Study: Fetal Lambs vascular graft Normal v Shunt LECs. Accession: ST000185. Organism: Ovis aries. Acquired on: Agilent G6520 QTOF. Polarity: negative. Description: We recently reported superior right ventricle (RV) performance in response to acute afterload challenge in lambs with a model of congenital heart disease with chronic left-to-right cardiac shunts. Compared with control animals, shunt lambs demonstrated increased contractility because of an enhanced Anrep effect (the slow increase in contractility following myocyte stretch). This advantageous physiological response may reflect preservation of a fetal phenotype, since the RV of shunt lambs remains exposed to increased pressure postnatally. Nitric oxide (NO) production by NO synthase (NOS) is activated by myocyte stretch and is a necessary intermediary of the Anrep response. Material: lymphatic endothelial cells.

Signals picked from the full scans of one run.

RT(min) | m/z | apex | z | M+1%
23.28 | 176.929 | 1.8e3 | - | -
23.28 | 253.028 | 8.8e2 | - | -
23.29 | 282.251 | 1.3e3 | - | -
23.31 | 276.947 | 1.7e3 | - | -
23.31 | 458.835 | 9.8e2 | - | -
23.31 | 122.968 | 8.4e2 | - | -
23.33 | 198.952 | 1.0e3 | - | -
23.34 | 254.955 | 8.2e2 | - | -
23.36 | 434.885 | 1.2e3 | - | -
23.38 | 186.973 | 1.8e3 | - | -
23.38 | 293.890 | 1.7e3 | - | -
23.38 | 196.879 | 1.5e3 | - | -
23.38 | 265.032 | 1.5e3 | - | -
23.38 | 410.852 | 1.5e3 | 1 | 38
23.38 | 434.878 | 1.1e3 | - | -
23.38 | 233.039 | 9.8e2 | - | -
23.38 | 416.862 | 9.2e2 | - | -
23.39 | 222.027 | 1.4e3 | - | -
23.39 | 252.902 | 9.6e2 | - | -
23.39 | 250.021 | 9.2e2 | - | -
23.41 | 171.137 | 1.2e3 | - | -
23.41 | 248.969 | 1.1e3 | - | -
23.41 | 353.856 | 9.4e2 | - | -
23.41 | 348.840 | 9.1e2 | - | -
23.43 | 396.215 | 8.3e2 | - | -
23.44 | 354.954 | 1.4e3 | - | -
23.44 | 264.037 | 1.1e3 | - | -
23.44 | 163.003 | 1.1e3 | - | -
23.46 | 439.872 | 1.2e3 | - | -
23.46 | 413.846 | 8.6e2 | - | -
23.49 | 500.847 | 1.6e3 | - | -
23.49 | 243.968 | 8.4e2 | - | -
23.51 | 276.948 | 1.8e3 | - | -
23.51 | 176.046 | 1.2e3 | - | -
23.51 | 682.789 | 1.1e3 | - | -
23.53 | 233.921 | 1.4e3 | - | -
23.53 | 415.867 | 1.0e3 | - | -
23.53 | 462.904 | 8.4e2 | - | -
23.54 | 194.884 | 1.8e3 | - | -
23.54 | 218.924 | 1.3e3 | - | -
